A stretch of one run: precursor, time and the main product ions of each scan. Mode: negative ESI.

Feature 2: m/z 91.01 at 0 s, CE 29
90.66 (100), 89.70 (6)

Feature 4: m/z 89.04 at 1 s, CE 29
88.71 (100), 87.65 (6)

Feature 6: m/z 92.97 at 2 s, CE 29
92.75 (100), 92.00 (10)

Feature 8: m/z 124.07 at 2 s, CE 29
61.68 (100), 123.87 (51), 79.82 (50), 79.20 (29), 104.81 (7)

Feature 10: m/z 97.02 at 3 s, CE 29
96.72 (100), 52.64 (7)

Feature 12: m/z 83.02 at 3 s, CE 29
82.73 (100)

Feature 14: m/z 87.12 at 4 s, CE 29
86.82 (100)

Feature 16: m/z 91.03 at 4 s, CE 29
90.80 (100), 89.90 (8)

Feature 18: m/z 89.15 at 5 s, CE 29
88.78 (100), 87.76 (5)

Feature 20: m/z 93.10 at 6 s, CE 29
92.81 (100), 60.97 (1)

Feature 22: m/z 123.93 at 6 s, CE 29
61.79 (100), 79.73 (75), 123.79 (37), 78.81 (18), 104.92 (12)
105.72 (5), 92.83 (5), 96.94 (5), 91.74 (4), 59.81 (3)

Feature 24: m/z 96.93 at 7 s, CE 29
96.72 (100), 52.84 (4)

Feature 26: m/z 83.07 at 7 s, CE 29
82.72 (100)

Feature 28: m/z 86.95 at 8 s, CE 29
86.78 (100), 85.74 (9)

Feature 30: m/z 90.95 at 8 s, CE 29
90.68 (100), 89.13 (1), 59.95 (1)

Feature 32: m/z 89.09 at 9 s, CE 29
88.85 (100), 70.88 (1)

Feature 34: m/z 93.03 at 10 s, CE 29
92.71 (100), 91.70 (4)

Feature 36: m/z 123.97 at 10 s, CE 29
61.72 (100), 79.73 (86), 123.81 (53), 104.78 (15), 105.77 (4)

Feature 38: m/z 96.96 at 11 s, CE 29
96.70 (100), 52.69 (5)

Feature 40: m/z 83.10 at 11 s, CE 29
82.72 (100), 81.85 (2)

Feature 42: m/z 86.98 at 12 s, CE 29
86.80 (100), 85.91 (10)

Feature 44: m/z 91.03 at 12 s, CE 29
90.76 (100), 70.93 (1), 72.91 (1)

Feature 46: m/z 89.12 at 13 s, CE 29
88.81 (100), 87.92 (6)

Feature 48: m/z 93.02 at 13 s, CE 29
92.72 (100), 90.05 (1)

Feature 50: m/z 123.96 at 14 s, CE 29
61.68 (100), 79.62 (73), 123.84 (34), 104.90 (11), 105.94 (4)

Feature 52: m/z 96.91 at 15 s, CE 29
96.67 (100), 52.71 (6)

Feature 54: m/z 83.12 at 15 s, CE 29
82.66 (100)

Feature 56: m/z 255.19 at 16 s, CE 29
255.43 (100), 236.55 (64), 211.08 (30), 237.54 (28), 209.00 (18)
212.11 (18), 227.03 (14), 167.00 (10), 82.78 (8), 192.87 (6)
180.86 (5), 238.39 (4), 223.10 (4), 199.14 (3), 239.23 (2)

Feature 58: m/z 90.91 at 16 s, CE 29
90.76 (100), 89.89 (7)

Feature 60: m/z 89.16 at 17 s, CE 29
88.69 (100), 87.73 (4)

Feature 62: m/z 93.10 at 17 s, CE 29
92.75 (100), 61.96 (1), 60.91 (1)

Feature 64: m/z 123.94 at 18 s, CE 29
79.72 (100), 61.78 (93), 123.86 (83), 104.91 (15), 78.97 (14)
105.73 (4), 103.91 (4), 59.76 (4), 91.82 (4), 94.86 (3)

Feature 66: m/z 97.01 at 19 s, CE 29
96.73 (100), 52.54 (2)

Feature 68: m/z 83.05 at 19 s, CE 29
82.75 (100)

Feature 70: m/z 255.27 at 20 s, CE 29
255.31 (100), 236.94 (54), 152.88 (7), 237.97 (6), 180.03 (6)
228.84 (5), 224.30 (4), 209.28 (4), 218.02 (4), 101.83 (3)
226.11 (3), 235.89 (3), 143.11 (3), 172.01 (3), 234.28 (3)
211.13 (2), 125.89 (2), 203.56 (2), 182.15 (2)

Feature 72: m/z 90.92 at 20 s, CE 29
90.84 (100), 90.23 (23)

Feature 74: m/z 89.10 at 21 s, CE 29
88.85 (100), 87.99 (10)

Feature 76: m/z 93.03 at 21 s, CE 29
92.86 (100), 91.92 (6)

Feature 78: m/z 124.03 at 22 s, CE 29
61.75 (100), 79.66 (67), 123.79 (36), 104.91 (13), 59.78 (5)
105.77 (5), 104.07 (4)

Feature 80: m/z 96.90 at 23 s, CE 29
96.65 (100), 52.73 (5)

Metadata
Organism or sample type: Nicotiana tabacum
Preparation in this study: Lyophilized leaf (6 mg) extracted in methanol with recovery standards on a MicroLab STAR system; split for LC and GC. LC-MS on Thermo LTQ in positive and negative ion modes.
Strain: White Burley
Material: leaf
Method: LC-MS negative ion mode, Thermo LTQ
Dataset: M-CMV infected Nicotiana tabacum
